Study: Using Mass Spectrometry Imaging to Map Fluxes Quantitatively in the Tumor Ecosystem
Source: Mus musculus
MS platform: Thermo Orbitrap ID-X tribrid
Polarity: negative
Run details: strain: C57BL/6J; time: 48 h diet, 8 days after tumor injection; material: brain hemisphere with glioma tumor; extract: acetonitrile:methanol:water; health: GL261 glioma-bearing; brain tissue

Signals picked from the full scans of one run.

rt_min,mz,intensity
5.32,361.007,1.6e3
5.32,256.086,1.5e3
5.35,87.009,2.6e4
5.35,91.021,1.5e4
5.35,101.023,7.4e3
5.35,187.109,6.4e3
5.35,83.014,5.2e3
5.35,180.062,4.6e3
5.35,92.025,3.7e3
5.35,154.945,3.7e3
5.35,141.017,3.0e3
5.35,80.965,2.7e3
5.35,80.975,2.5e3
5.35,283.078,2.1e3
5.35,211.084,2.1e3
5.38,341.171,2.8e4
5.38,202.049,2.2e4
5.38,206.103,1.5e4
5.38,111.009,1.1e4
5.38,73.029,1.0e4
5.38,83.025,9.0e3
5.38,146.082,8.2e3
5.38,354.032,8.0e3
5.38,163.040,7.0e3
5.38,390.098,6.8e3
5.38,211.001,5.3e3
5.38,262.130,5.3e3
5.38,348.087,4.9e3
5.38,160.098,4.6e3
5.38,185.007,3.8e3
5.38,502.279,3.3e3
5.38,146.046,3.2e3
5.38,161.045,2.9e3
5.38,237.062,2.6e3
5.38,391.155,2.4e3
5.38,383.122,2.3e3
5.38,94.985,1.9e3
5.41,347.103,1.3e4
5.41,220.119,6.0e3
5.41,93.035,5.0e3
5.41,469.204,3.9e3
5.41,333.050,3.4e3
5.41,159.077,2.4e3
5.41,222.094,2.1e3
5.41,178.108,1.7e3
5.41,166.044,1.7e3
5.41,376.136,1.6e3
5.41,500.127,1.5e3
5.41,330.061,1.5e3
5.44,90.028,5.9e3
5.44,341.073,3.5e3
5.44,330.081,1.7e3
5.44,107.050,1.6e3
5.47,180.064,1.2e4
5.47,290.089,1.1e4
5.47,114.936,1.1e4
5.47,88.040,7.7e3
5.47,71.014,6.6e3
5.47,158.119,4.6e3
5.47,130.087,4.6e3
5.47,113.024,3.4e3
5.47,645.238,3.0e3
5.47,99.045,2.5e3
5.50,484.131,2.8e4
5.50,512.165,8.7e3
5.50,130.931,8.4e3
5.50,134.047,6.2e3
5.50,617.207,4.7e3
5.50,483.123,4.3e3
5.50,294.029,4.2e3
5.50,170.046,3.3e3
5.50,74.025,2.6e3
5.53,484.133,2.4e4
5.53,175.016,6.7e3
5.53,212.835,6.4e3
5.53,116.934,6.2e3
5.53,123.901,5.5e3
5.53,492.118,4.8e3
5.53,165.034,4.7e3
5.53,175.081,4.6e3
5.53,174.967,4.0e3
5.53,470.062,3.9e3
5.53,510.185,3.5e3
5.53,203.834,3.1e3
5.53,127.003,2.4e3
5.56,87.008,3.3e4
5.56,103.039,2.7e4
5.56,253.002,2.5e4
5.56,360.046,1.8e4
5.56,115.002,1.6e4
5.56,351.047,1.5e4
5.56,372.031,1.4e4
5.56,125.900,1.4e4
5.56,173.495,1.4e4
5.56,234.992,1.4e4
5.56,374.041,1.1e4
5.56,111.009,1.1e4
5.56,77.970,9.1e3
5.56,92.022,7.9e3
5.56,107.934,7.5e3
5.56,78.967,6.6e3
5.56,214.833,6.3e3
5.56,136.863,5.8e3
5.56,230.067,5.2e3
5.56,116.072,4.9e3
5.56,178.051,4.9e3
5.56,127.897,4.8e3
5.56,132.929,4.6e3
5.56,196.867,4.6e3
5.56,257.007,4.4e3
5.56,74.991,4.0e3
5.56,359.032,3.9e3
5.56,389.013,3.9e3
5.56,365.037,3.8e3
5.56,143.108,3.6e3
5.56,320.092,3.3e3
5.56,496.168,3.0e3
5.56,386.113,3.0e3
5.56,506.113,3.0e3
5.56,89.941,2.9e3
5.56,207.014,2.3e3
5.56,205.832,2.2e3
5.56,91.030,2.0e3
5.56,278.002,1.9e3
5.56,358.035,1.9e3
5.56,72.993,1.5e3
5.59,174.015,2.6e4
5.59,132.868,2.5e4
5.59,350.049,2.3e4
5.59,99.009,1.7e4
5.59,197.007,1.3e4
5.59,125.900,1.3e4
5.59,71.014,1.2e4
5.59,174.957,8.4e3
5.59,134.866,8.2e3
5.59,393.014,8.1e3
5.59,113.024,6.8e3
5.59,437.021,6.8e3
5.59,365.089,5.9e3
5.59,190.036,5.5e3
5.59,75.009,5.2e3
5.59,175.041,5.0e3
5.59,194.869,4.6e3
5.59,368.055,4.5e3
5.59,127.004,3.8e3
5.59,174.969,3.5e3
5.59,223.798,3.5e3
5.59,170.997,3.4e3
5.59,174.333,3.3e3
5.59,375.003,3.1e3
5.59,216.831,2.7e3
5.59,272.924,2.5e3
5.59,393.049,2.3e3
5.59,136.862,2.3e3
5.59,174.997,2.2e3
5.59,349.042,2.1e3
5.59,175.166,2.1e3
5.59,175.046,2.0e3
5.59,221.801,2.0e3
5.59,421.080,1.9e3
5.59,87.764,1.8e3
5.59,562.147,1.7e3
5.62,105.936,1.6e4
5.62,156.946,8.5e3
5.62,175.038,4.6e3
5.62,175.035,4.0e3
5.62,175.033,4.0e3
5.62,201.021,3.2e3
5.62,355.979,2.9e3
5.62,557.057,2.4e3
5.62,105.044,1.7e3
5.65,173.496,1.0e4
5.65,77.970,7.1e3
5.65,102.056,5.6e3
5.65,174.014,4.8e3
5.65,97.041,2.2e3
5.65,159.066,2.1e3
5.68,195.051,1.4e4
5.68,75.962,1.4e4
5.68,278.999,9.2e3
5.68,134.865,8.4e3
5.68,175.078,3.2e3
5.68,389.013,2.8e3
5.68,571.054,2.3e3
5.68,113.036,2.3e3
5.71,367.052,3.2e4
5.71,385.063,2.4e4
5.71,112.986,2.0e4
5.71,356.976,1.2e4
5.71,288.120,1.0e4
5.71,134.047,6.8e3
5.71,131.035,6.3e3
5.71,434.953,4.1e3
5.71,274.950,4.1e3
5.71,253.093,4.1e3
5.71,166.052,3.7e3
5.71,173.093,3.5e3
5.71,318.077,3.3e3
5.71,355.980,3.0e3
5.71,371.083,1.6e3
